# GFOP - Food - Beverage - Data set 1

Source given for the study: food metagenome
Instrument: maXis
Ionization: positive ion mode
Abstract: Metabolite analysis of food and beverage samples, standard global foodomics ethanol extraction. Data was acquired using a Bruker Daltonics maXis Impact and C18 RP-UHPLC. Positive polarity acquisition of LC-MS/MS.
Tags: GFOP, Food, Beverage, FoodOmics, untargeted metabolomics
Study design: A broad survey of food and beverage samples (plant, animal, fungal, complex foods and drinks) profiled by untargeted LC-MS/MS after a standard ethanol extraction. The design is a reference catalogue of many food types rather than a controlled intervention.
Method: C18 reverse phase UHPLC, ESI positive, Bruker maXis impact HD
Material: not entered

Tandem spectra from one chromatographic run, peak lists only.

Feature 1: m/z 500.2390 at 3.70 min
  110.095 | 6
  163.037 | 8
  172.142 | 6
  179.033 | 12
  222.111 | 34
  223.113 | 6
  264.123 | 9
  269.079 | 7
  293.184 | 17
  355.134 | 6
  368.149 | 28
  369.150 | 8
  371.161 | 8
  394.131 | 10
  395.131 | 7
  396.142 | 8
  411.157 | 7
  413.166 | 10
  482.229 | 58
  483.228 | 18
  498.167 | 6
  500.239 | 100

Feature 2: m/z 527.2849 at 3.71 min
  70.068 | 4
  72.079 | 4
  123.041 | 6
  163.037 | 7
  165.054 | 10
  222.110 | 100
  223.113 | 10
  251.128 | 4
  267.116 | 5
  279.116 | 6
  306.180 | 4
  311.108 | 3
  346.213 | 4
  347.078 | 3
  363.235 | 11
  425.172 | 5
  511.247 | 3
  524.266 | 7
  524.774 | 8
  525.272 | 20
  527.282 | 65

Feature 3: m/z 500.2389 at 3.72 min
  155.115 | 11
  163.037 | 8
  172.143 | 11
  179.031 | 6
  220.096 | 11
  221.101 | 5
  222.111 | 20
  223.092 | 5
  223.118 | 5
  269.079 | 8
  293.185 | 6
  368.150 | 26
  393.140 | 7
  394.125 | 15
  396.148 | 9
  411.157 | 5
  465.198 | 15
  468.209 | 8
  472.244 | 12
  482.228 | 100
  483.226 | 25
  500.238 | 96

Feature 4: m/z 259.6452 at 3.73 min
  67.053 | 3
  84.080 | 4
  105.031 | 3
  107.086 | 3
  112.110 | 9
  123.042 | 100
  124.045 | 10
  133.026 | 7
  135.042 | 9
  137.059 | 8
  139.037 | 45
  139.076 | 6
  149.059 | 6
  153.053 | 3
  163.037 | 3
  165.053 | 14
  167.068 | 42
  179.032 | 54
  222.111 | 34
  223.109 | 6
  236.129 | 5

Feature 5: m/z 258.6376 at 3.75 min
  95.084 | 3
  97.062 | 4
  107.046 | 3
  112.109 | 4
  117.033 | 4
  123.042 | 86
  124.044 | 9
  133.027 | 21
  135.042 | 6
  139.038 | 4
  151.037 | 6
  153.054 | 3
  155.114 | 4
  163.040 | 2
  165.053 | 12
  167.070 | 10
  179.033 | 100
  180.035 | 10
  207.062 | 2
  222.111 | 7
  236.126 | 5
  256.267 | 2

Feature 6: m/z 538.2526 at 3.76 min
  279.121 | 4
  293.132 | 3
  293.180 | 5
  295.109 | 5
  295.148 | 3
  325.165 | 3
  332.193 | 37
  333.199 | 4
  525.222 | 4
  536.240 | 5
  538.253 | 100

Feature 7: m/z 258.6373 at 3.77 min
  72.079 | 3
  105.032 | 3
  112.110 | 3
  123.042 | 100
  124.046 | 7
  133.027 | 17
  135.042 | 5
  137.059 | 3
  151.038 | 9
  165.054 | 7
  179.032 | 95
  180.035 | 9
  222.110 | 13

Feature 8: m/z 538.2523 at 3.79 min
  123.040 | 5
  147.044 | 4
  213.043 | 4
  222.113 | 13
  223.111 | 8
  229.043 | 5
  295.113 | 6
  297.137 | 4
  332.190 | 24
  333.190 | 8
  481.223 | 4
  536.232 | 4
  538.251 | 100

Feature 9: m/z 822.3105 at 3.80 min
  147.040 | 1
  222.109 | 2
  293.103 | 2
  538.243 | 1
  612.232 | 7
  613.249 | 2
  628.233 | 2
  630.242 | 15
  631.250 | 5
  632.253 | 2
  633.252 | 1
  646.260 | 1
  697.968 | 1
  760.314 | 1
  776.304 | 5
  777.315 | 1
  784.260 | 1
  804.297 | 7
  805.302 | 5
  806.302 | 1
  820.291 | 20
  822.308 | 100

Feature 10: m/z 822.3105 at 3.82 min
  147.041 | 2
  163.039 | 2
  222.109 | 1
  293.186 | 1
  511.151 | 1
  516.261 | 1
  571.195 | 1
  612.235 | 5
  613.237 | 1
  628.230 | 2
  630.247 | 11
  631.251 | 5
  632.244 | 1
  648.269 | 3
  776.304 | 4
  777.323 | 2
  804.297 | 7
  805.301 | 4
  820.294 | 11
  822.309 | 100

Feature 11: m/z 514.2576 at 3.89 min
  130.048 | 11
  145.058 | 50
  155.116 | 24
  163.037 | 71
  179.032 | 81
  207.062 | 23
  211.066 | 11
  220.094 | 25
  221.094 | 10
  222.110 | 73
  264.031 | 12
  264.122 | 41
  293.184 | 18
  308.195 | 24
  309.202 | 12
  310.211 | 56
  326.104 | 12
  414.198 | 13
  425.168 | 10
  495.260 | 16
  496.248 | 18
  514.257 | 100

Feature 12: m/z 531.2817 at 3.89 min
  129.139 | 3
  163.038 | 5
  222.112 | 5
  309.203 | 3
  319.163 | 3
  326.102 | 4
  328.120 | 3
  340.084 | 5
  342.133 | 3
  350.103 | 3
  368.111 | 6
  414.199 | 13
  415.204 | 3
  425.173 | 6
  495.269 | 5
  496.253 | 6
  513.269 | 100
  514.273 | 39
  515.274 | 4
  528.264 | 3
  529.274 | 4
  531.280 | 5

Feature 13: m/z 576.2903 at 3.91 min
  123.041 | 2
  137.055 | 2
  163.041 | 2
  165.052 | 5
  193.046 | 3
  222.111 | 100
  223.113 | 20
  224.116 | 5
  225.075 | 9
  237.109 | 2
  293.185 | 75
  294.189 | 12
  295.192 | 3
  329.154 | 4
  488.166 | 2
  526.249 | 5
  527.244 | 5
  544.265 | 13
  545.267 | 10
  573.295 | 6
  574.296 | 10
  576.291 | 42

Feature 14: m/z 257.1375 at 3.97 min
  72.079 | 35
  98.058 | 22
  178.050 | 25
  178.083 | 39
  190.083 | 17
  192.082 | 28
  199.090 | 18
  200.068 | 36
  212.068 | 23
  213.086 | 40
  226.084 | 38
  228.065 | 100
  230.079 | 21
  240.062 | 29
  241.072 | 17
  242.080 | 66
  243.049 | 17
  244.058 | 19
  252.067 | 28
  254.079 | 88
  255.084 | 17

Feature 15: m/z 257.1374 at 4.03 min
  72.079 | 27
  84.079 | 25
  112.074 | 33
  112.111 | 35
  148.037 | 30
  150.053 | 28
  160.038 | 28
  164.069 | 39
  178.049 | 34
  178.067 | 65
  192.083 | 45
  199.071 | 22
  200.069 | 30
  212.069 | 28
  214.086 | 27
  219.086 | 23
  226.083 | 34
  228.063 | 100
  242.080 | 75
  244.060 | 27
  252.063 | 21
  254.080 | 58

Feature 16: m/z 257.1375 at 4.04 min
  72.079 | 33
  112.073 | 40
  112.109 | 40
  123.043 | 33
  150.053 | 34
  160.039 | 27
  164.069 | 32
  178.067 | 85
  190.086 | 30
  192.080 | 33
  199.066 | 31
  200.069 | 51
  214.083 | 39
  226.085 | 39
  228.063 | 100
  229.068 | 38
  240.063 | 36
  242.082 | 82
  243.050 | 35
  244.058 | 68
  252.062 | 27
  254.080 | 68

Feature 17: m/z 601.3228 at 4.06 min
  112.111 | 7
  123.041 | 7
  163.039 | 22
  206.076 | 8
  222.111 | 55
  225.011 | 12
  246.075 | 17
  255.024 | 6
  263.081 | 7
  274.105 | 20
  292.113 | 10
  310.212 | 68
  311.219 | 7
  336.187 | 7
  346.174 | 7
  349.175 | 39
  350.181 | 11
  360.192 | 7
  377.217 | 7
  598.327 | 48
  599.323 | 43
  601.322 | 100

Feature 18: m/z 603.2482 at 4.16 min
  84.079 | 2
  125.017 | 2
  221.109 | 2
  222.110 | 4
  283.109 | 2
  288.146 | 5
  289.148 | 2
  301.153 | 2
  303.160 | 3
  318.177 | 3
  320.201 | 2
  336.189 | 2
  374.202 | 2
  522.273 | 2
  539.284 | 15
  540.291 | 4
  541.289 | 3
  568.234 | 2
  585.243 | 4
  586.218 | 3
  600.312 | 4
  603.247 | 100

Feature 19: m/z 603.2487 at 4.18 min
  230.080 | 3
  242.103 | 6
  243.111 | 2
  258.120 | 2
  259.107 | 7
  275.140 | 2
  287.137 | 5
  288.146 | 22
  289.150 | 9
  305.152 | 6
  306.148 | 2
  319.159 | 1
  321.124 | 2
  352.117 | 2
  394.132 | 1
  450.198 | 4
  522.267 | 2
  539.286 | 14
  540.285 | 5
  585.234 | 3
  586.220 | 2
  603.249 | 100

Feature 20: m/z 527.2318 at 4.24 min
  123.041 | 11
  139.004 | 4
  163.038 | 4
  165.051 | 4
  177.053 | 4
  197.073 | 4
  211.089 | 4
  218.080 | 4
  220.094 | 4
  222.110 | 100
  223.113 | 10
  237.112 | 6
  239.087 | 4
  265.105 | 9
  275.137 | 12
  289.154 | 11
  293.184 | 24
  295.146 | 5
  439.132 | 6
  510.267 | 4
  527.232 | 54

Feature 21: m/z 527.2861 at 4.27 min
  100.075 | 6
  123.041 | 13
  139.005 | 5
  163.038 | 6
  165.054 | 7
  176.067 | 9
  181.081 | 5
  197.079 | 6
  220.095 | 9
  222.111 | 100
  223.116 | 13
  267.119 | 14
  275.086 | 9
  275.137 | 10
  283.110 | 6
  289.156 | 11
  292.107 | 9
  293.179 | 7
  509.231 | 5
  510.216 | 7
  525.274 | 7
  527.286 | 56

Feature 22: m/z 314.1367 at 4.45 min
  91.052 | 8
  92.048 | 13
  93.068 | 8
  103.052 | 9
  108.042 | 5
  109.043 | 6
  117.031 | 31
  121.063 | 88
  122.066 | 10
  125.058 | 5
  126.065 | 4
  134.034 | 4
  145.027 | 88
  146.030 | 7
  149.059 | 20
  156.009 | 7
  156.075 | 39
  157.014 | 13
  157.079 | 19
  177.052 | 100
  178.057 | 9
  312.084 | 8

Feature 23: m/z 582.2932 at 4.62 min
  70.063 | 40
  123.042 | 14
  137.056 | 8
  195.097 | 8
  197.079 | 6
  234.110 | 55
  235.115 | 7
  267.116 | 9
  291.167 | 42
  295.150 | 8
  311.156 | 10
  323.142 | 8
  331.122 | 6
  332.158 | 29
  339.151 | 10
  349.186 | 31
  350.191 | 7
  377.214 | 6
  536.248 | 9
  558.019 | 15
  565.268 | 14
  582.292 | 100

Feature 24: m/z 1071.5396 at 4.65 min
  147.062 | 2
  163.056 | 1
  253.194 | 2
  254.197 | 1
  271.205 | 2
  293.120 | 1
  309.119 | 1
  398.318 | 1
  415.320 | 1
  416.328 | 1
  726.376 | 1
  777.372 | 1
  869.492 | 1
  870.485 | 1
  871.505 | 1
  924.433 | 1
  1031.540 | 2
  1032.543 | 2
  1033.555 | 1
  1053.529 | 3
  1054.532 | 2
  1071.538 | 100

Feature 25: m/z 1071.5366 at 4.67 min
  129.051 | 1
  167.106 | 2
  253.195 | 2
  622.021 | 1
  870.497 | 1
  871.511 | 1
  923.434 | 1
  1031.536 | 1
  1032.553 | 3
  1033.550 | 2
  1053.527 | 3
  1055.539 | 1
  1071.539 | 100

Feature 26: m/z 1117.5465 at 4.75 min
  111.042 | 21
  115.074 | 12
  129.053 | 82
  147.063 | 19
  167.105 | 20
  233.064 | 100
  234.067 | 9
  253.194 | 96
  254.197 | 19
  257.100 | 9
  271.204 | 58
  272.208 | 12
  283.241 | 10
  361.112 | 16
  379.122 | 11
  397.309 | 24
  415.320 | 60
  416.323 | 17
  577.374 | 9
  955.491 | 40
  956.496 | 20
  1117.546 | 63

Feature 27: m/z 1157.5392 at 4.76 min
  129.053 | 3
  233.063 | 5
  253.194 | 4
  254.195 | 2
  271.203 | 3
  415.318 | 5
  907.468 | 3
  925.478 | 6
  926.477 | 2
  955.489 | 2
  1095.545 | 2
  1113.549 | 5
  1114.555 | 3
  1117.543 | 4
  1118.548 | 5
  1119.551 | 3
  1139.530 | 35
  1140.530 | 20
  1141.532 | 5
  1142.527 | 2
  1155.485 | 3
  1157.539 | 100

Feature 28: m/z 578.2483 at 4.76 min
  85.028 | 9
  115.073 | 11
  123.042 | 8
  127.037 | 21
  145.049 | 10
  147.115 | 8
  157.098 | 21
  159.118 | 10
  163.040 | 10
  181.083 | 9
  201.002 | 7
  209.080 | 10
  233.089 | 11
  253.192 | 62
  254.198 | 15
  255.202 | 8
  271.205 | 100
  272.207 | 23
  401.215 | 32
  415.318 | 27
  416.331 | 8
  519.258 | 9

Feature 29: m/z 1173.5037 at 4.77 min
  777.371 | 13
  778.376 | 7
  923.433 | 14
  924.447 | 9
  941.440 | 29
  942.450 | 18
  943.472 | 7
  1087.507 | 23
  1088.507 | 16
  1093.501 | 6
  1111.522 | 6
  1113.543 | 11
  1114.555 | 8
  1129.509 | 48
  1130.520 | 32
  1131.508 | 15
  1135.535 | 18
  1136.530 | 11
  1139.531 | 8
  1152.499 | 6
  1158.545 | 7
  1173.507 | 100

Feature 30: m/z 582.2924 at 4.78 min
  70.064 | 5
  110.095 | 7
  127.121 | 2
  222.111 | 14
  230.045 | 2
  230.080 | 3
  233.090 | 14
  258.075 | 3
  275.103 | 7
  344.159 | 3
  346.175 | 5
  358.211 | 3
  384.191 | 7
  385.194 | 3
  401.217 | 100
  402.220 | 28
  403.224 | 5
  565.269 | 4
  582.290 | 19
